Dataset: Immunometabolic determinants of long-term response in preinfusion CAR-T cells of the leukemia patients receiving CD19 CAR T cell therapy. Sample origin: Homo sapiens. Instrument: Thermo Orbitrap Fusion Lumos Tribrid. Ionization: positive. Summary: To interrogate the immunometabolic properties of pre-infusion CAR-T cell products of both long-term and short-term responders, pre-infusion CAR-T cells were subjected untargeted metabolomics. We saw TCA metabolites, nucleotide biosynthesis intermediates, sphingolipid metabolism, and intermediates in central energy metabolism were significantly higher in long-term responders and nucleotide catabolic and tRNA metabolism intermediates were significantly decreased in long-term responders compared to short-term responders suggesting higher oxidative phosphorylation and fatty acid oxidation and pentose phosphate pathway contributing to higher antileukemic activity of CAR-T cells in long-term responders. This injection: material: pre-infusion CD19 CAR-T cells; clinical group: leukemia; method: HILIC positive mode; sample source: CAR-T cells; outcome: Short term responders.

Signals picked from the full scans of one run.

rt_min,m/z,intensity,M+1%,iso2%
1.19,173.1285,2.5e5,-,-
1.19,122.0812,2.5e5,-,-
1.19,75.0934,2.4e5,-,-
1.19,153.1387,2.3e5,-,-
1.19,373.9630,2.3e5,-,-
1.19,417.1687,1.8e5,-,-
1.20,74.0982,6.7e5,-,-
1.20,254.0178,2.9e5,-,-
1.20,171.1128,2.0e5,-,-
1.20,155.0816,1.8e5,-,-
1.21,86.0600,5.6e5,-,-
1.21,102.0913,4.3e5,-,-
1.21,522.3554,4.2e5,-,-
1.21,145.0972,3.3e5,-,-
1.21,110.0600,3.2e5,-,-
1.21,336.3262,2.6e5,-,-
1.21,396.9787,2.1e5,-,-
1.21,101.0597,2.0e5,-,-
1.21,102.1277,1.9e5,-,-
1.21,327.0081,1.7e5,-,-
1.21,280.1206,1.5e5,-,-
1.21,168.0769,1.2e5,-,-
1.22,87.0553,3.9e5,-,-
1.22,142.1226,1.9e5,-,-
1.22,86.0964,1.9e5,-,-
1.22,169.0018,1.8e5,-,-
1.22,274.1652,1.8e5,-,-
1.22,180.1386,1.5e5,-,-
1.22,246.2429,1.3e5,-,-
1.23,163.0978,7.7e5,-,-
1.23,151.0976,4.7e5,-,-
1.23,228.2323,3.9e5,-,-
1.23,109.0760,3.4e5,-,-
1.23,123.0916,3.2e5,-,-
1.23,119.0815,2.9e5,-,-
1.23,86.0838,2.8e5,-,-
1.23,171.0763,2.7e5,-,-
1.23,156.1383,2.4e5,-,-
1.23,178.1087,2.4e5,-,-
1.23,166.0974,2.1e5,-,-
1.23,416.2151,2.1e5,-,-
1.23,96.0556,2.1e5,-,-
1.23,354.3367,1.8e5,-,-
1.23,134.0964,1.4e5,-,-
1.23,139.0946,1.3e5,-,-
1.23,311.1855,1.3e5,-,-
1.23,102.0550,1.2e5,-,-
1.24,131.1623,1.1e6,-,-
1.24,140.0818,9.6e5,-,-
1.24,110.0712,9.4e5,-,-
1.24,95.0603,8.5e5,-,-
1.24,122.0713,8.0e5,-,-
1.24,188.0931,6.0e5,-,-
1.24,111.0916,6.0e5,-,-
1.24,112.0869,5.8e5,-,-
1.24,97.0647,5.5e5,-,-
1.24,126.0662,5.3e5,-,-
1.24,136.0869,5.0e5,-,-
1.24,139.0865,4.6e5,-,-
1.24,154.0975,4.5e5,-,-
1.24,149.0822,4.2e5,-,-
1.24,126.1026,4.0e5,-,-
1.24,116.0706,4.0e5,-,-
1.24,101.0345,4.0e5,-,-
1.24,137.0822,3.6e5,-,-
1.24,224.1758,3.3e5,-,-
1.24,222.1489,3.2e5,-,-
1.24,138.0661,3.2e5,-,-
1.24,138.1025,3.2e5,-,-
1.24,161.0821,3.2e5,-,-
1.24,190.1088,2.9e5,-,-
1.24,165.1133,2.9e5,-,-
1.24,121.1012,2.9e5,-,-
1.24,192.1244,2.2e5,-,-
1.24,157.0972,2.1e5,-,-
1.24,109.0648,2.0e5,-,-
1.24,158.0924,1.8e5,-,-
1.24,194.1176,1.8e5,-,-
1.24,125.0960,1.7e5,-,-
1.24,128.0818,1.7e5,-,-
1.24,182.1541,1.7e5,-,-
1.24,253.1186,1.4e5,-,-
1.24,214.1802,1.4e5,-,-
1.24,184.1082,1.3e5,-,-
1.24,209.1172,1.3e5,-,-
1.24,186.1490,1.3e5,-,-
1.24,181.1223,1.2e5,-,-
1.24,207.1591,1.2e5,-,-
1.24,95.0491,1.2e5,-,-
1.24,272.1494,1.1e5,-,-
1.24,126.0549,1.0e5,-,-
1.25,136.1120,4.5e5,-,-
1.25,176.0931,3.0e5,-,-
1.25,108.0807,2.4e5,-,-
1.25,137.0960,2.3e5,-,-
1.25,128.1070,2.1e5,-,-
1.25,94.0651,2.0e5,-,-
1.25,208.1696,2.0e5,-,-
1.25,159.0764,1.1e5,-,-
1.26,220.1696,1.0e5,-,-
